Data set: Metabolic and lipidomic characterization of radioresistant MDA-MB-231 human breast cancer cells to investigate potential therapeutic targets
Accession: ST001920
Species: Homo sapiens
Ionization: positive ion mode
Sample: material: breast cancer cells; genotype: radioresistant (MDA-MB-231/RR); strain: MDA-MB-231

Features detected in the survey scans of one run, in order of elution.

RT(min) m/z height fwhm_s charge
1.72 824.9 2.9e4 6 -
1.72 598.7 1.9e4 3 -
1.72 576.9 2.9e4 12 -
1.72 687.0 2.6e4 9 -
1.72 1037.0 2.5e4 6 -
1.72 613.9 2.2e4 1 -
1.72 827.1 2.1e4 4 -
1.72 780.4 2.0e4 3 -
1.72 944.9 2.0e4 3 -
1.72 813.1 1.9e4 4 -
1.72 835.2 1.9e4 1 -
1.72 1168.3 2.8e4 8 -
1.72 609.4 2.5e4 1 -
1.72 1041.4 2.1e4 8 -
1.72 719.8 2.0e4 2 -
1.72 814.8 3.2e4 2 -
1.72 532.4 2.8e4 2 -
1.72 821.3 2.5e4 5 -
1.72 811.5 2.4e4 5 -
1.72 784.3 2.4e4 3 -
1.72 823.6 1.9e4 3 -
1.73 703.6 3.0e4 3 -
1.73 622.8 2.3e4 5 -
1.73 758.1 3.2e4 7 -
1.73 826.8 2.3e4 1 -
1.73 781.7 2.3e4 3 -
1.73 827.8 2.0e4 8 -
1.73 983.0 1.9e4 3 -
1.73 774.5 3.0e4 1 -
1.73 835.0 2.7e4 6 1
1.73 790.4 2.7e4 1 -
1.73 703.5 2.6e4 11 -
1.73 795.7 2.6e4 7 -
1.73 593.4 2.4e4 3 -
1.73 813.3 2.0e4 7 -
1.73 817.1 3.7e4 5 -
1.73 590.9 2.4e4 2 -
1.73 685.4 2.2e4 1 -
1.73 1033.3 2.0e4 2 -
1.73 831.1 1.9e4 1 -
1.73 607.3 2.8e4 2 -
1.73 808.5 2.8e4 10 -
1.73 776.2 2.5e4 5 -
1.73 768.6 2.3e4 1 -
1.73 986.7 2.1e4 2 -
1.73 584.4 2.1e4 1 -
1.73 829.8 2.0e4 8 -
1.73 1056.2 2.0e4 2 -
1.73 623.9 1.9e4 4 -
1.73 671.6 1.9e4 4 -
1.73 1019.7 1.8e4 3 -
1.74 685.9 2.6e4 11 -
1.74 1168.1 2.4e4 5 -
1.74 747.3 2.2e4 6 -
1.74 795.6 2.0e4 3 -
1.74 705.3 1.9e4 5 -
1.74 792.5 1.9e4 3 1
1.74 798.7 3.3e4 3 -
1.74 733.1 3.0e4 1 -
1.74 627.0 2.9e4 7 -
1.74 735.5 2.0e4 1 -
1.74 747.5 2.0e4 10 -
1.74 812.6 2.0e4 11 -
1.74 960.1 1.9e4 4 -
1.74 720.6 3.0e4 2 -
1.74 895.4 2.9e4 1 -
1.74 748.3 2.7e4 4 -
1.74 641.8 2.2e4 2 -
1.74 1040.6 2.0e4 1 -
1.74 805.3 2.4e4 2 -
1.74 808.6 2.3e4 9 1
1.74 630.8 2.1e4 4 -
1.74 763.0 1.8e4 1 -
1.75 782.5 3.2e4 12 -
1.75 783.8 2.2e4 2 -
1.75 821.5 2.1e4 1 -
1.75 730.7 2.1e4 3 -
1.75 504.6 2.0e4 3 -
1.75 797.8 3.4e4 2 -
1.75 608.3 3.2e4 3 -
1.75 576.0 3.1e4 4 -
1.75 897.7 2.4e4 5 1
1.75 842.9 2.3e4 2 -
1.75 1039.0 2.0e4 1 -
1.75 815.6 2.0e4 1 -
1.75 484.9 1.9e4 10 -
1.75 625.1 3.0e4 14 -
1.75 641.0 2.3e4 10 -
1.75 742.4 1.9e4 5 -
1.75 687.2 2.8e4 5 -
1.75 600.6 2.3e4 2 -
1.75 811.5 2.2e4 2 -
1.75 762.9 2.2e4 5 -
1.75 744.5 2.2e4 3 -
1.75 775.5 2.0e4 2 -
1.75 533.0 2.0e4 4 -
1.75 760.0 4.0e4 2 -
1.75 799.8 3.4e4 5 -
1.75 833.4 2.7e4 5 -
1.75 632.8 2.6e4 8 -
1.75 523.1 2.5e4 3 -
1.75 523.2 2.2e4 3 -
1.75 807.8 1.8e4 2 -
1.76 820.8 2.6e4 2 -
1.76 796.2 2.5e4 10 -
1.76 791.3 2.1e4 6 -
1.76 750.1 2.0e4 2 -
1.76 752.5 1.9e4 2 -
1.76 844.1 1.9e4 3 1
1.76 676.1 1.9e4 7 -
1.76 762.3 3.2e4 7 -
1.76 684.1 3.1e4 7 -
1.76 622.4 1.9e4 2 -
1.76 599.0 1.9e4 5 -
1.76 532.3 2.9e4 1 -
1.76 832.1 2.5e4 10 -
1.76 823.8 2.2e4 10 -
1.76 811.8 2.1e4 3 -
1.76 759.0 3.5e4 14 -
1.76 1014.2 3.1e4 1 -
1.76 798.1 2.7e4 7 -
1.76 776.9 2.6e4 20 -
1.76 776.7 2.6e4 4 -
1.76 824.0 2.2e4 5 -
1.76 1169.4 2.1e4 5 -
1.76 615.0 2.5e4 14 -
1.76 831.6 2.2e4 6 -
1.76 808.3 2.2e4 8 -
1.76 794.6 2.2e4 2 -
1.76 831.0 2.1e4 10 -
1.77 1038.4 2.5e4 1 -
1.77 718.5 2.5e4 4 1
1.77 670.3 2.4e4 2 -
1.77 774.5 2.3e4 5 -
1.77 1034.9 2.5e4 10 -
1.77 985.0 2.4e4 6 -
1.77 910.4 1.9e4 3 -
1.77 744.4 1.8e4 4 -
1.77 784.8 4.0e4 6 -
1.77 784.9 3.7e4 7 -
1.77 805.2 3.2e4 9 1
1.77 757.9 2.6e4 1 -
1.77 772.9 2.5e4 3 -
1.77 586.6 2.3e4 1 -
1.77 639.5 2.1e4 6 -
1.77 685.2 3.3e4 9 -
1.77 768.3 2.3e4 2 -
1.77 772.7 2.2e4 3 -
1.77 1169.4 2.2e4 5 -
1.77 581.0 2.1e4 5 -
1.77 612.9 2.9e4 9 -
1.77 778.3 2.4e4 5 1
1.77 563.5 2.2e4 2 -
1.77 522.2 2.2e4 3 -
1.78 733.6 2.7e4 1 -
1.78 641.2 2.5e4 6 -
1.78 1072.3 1.9e4 6 -
1.78 532.2 3.6e4 6 -
1.78 586.1 3.6e4 6 -
1.78 1036.2 3.2e4 5 -
1.78 612.9 2.8e4 10 -
1.78 778.2 2.7e4 2 1
1.78 1036.6 2.7e4 3 -
1.78 834.9 2.6e4 6 1
1.78 638.9 2.6e4 2 -
1.78 828.8 2.1e4 7 -
1.78 794.4 2.0e4 13 -
1.78 945.2 2.0e4 0 -
1.78 768.6 2.0e4 2 -
1.78 688.3 1.9e4 2 -
1.78 484.7 1.9e4 4 -
1.78 911.0 3.0e4 2 -
1.78 813.6 2.2e4 10 -
1.78 842.9 2.1e4 3 -
1.78 943.8 1.9e4 6 -
1.78 816.2 2.9e4 2 -
1.78 624.7 2.5e4 3 -
1.78 820.7 2.3e4 1 -
1.78 841.1 2.1e4 4 -
1.78 763.9 1.9e4 2 -
1.78 631.1 2.7e4 6 -
1.78 774.3 2.3e4 2 -
1.79 611.5 3.3e4 6 -
1.79 894.9 3.2e4 6 -
1.79 627.0 2.9e4 2 -
1.79 639.8 2.0e4 1 -
1.79 895.2 3.3e4 6 -
1.79 746.5 3.0e4 7 -
1.79 811.7 1.9e4 2 -
1.79 815.0 2.9e4 11 -
1.79 810.4 2.5e4 10 -
1.79 579.9 2.0e4 5 -
1.79 523.4 2.0e4 3 -
1.79 582.9 2.6e4 6 -
1.79 814.4 2.3e4 4 -
1.79 825.0 2.3e4 5 -
1.79 616.6 2.2e4 3 -
1.79 562.7 2.0e4 2 -
1.79 1041.6 1.9e4 2 1
1.79 789.7 3.5e4 12 -
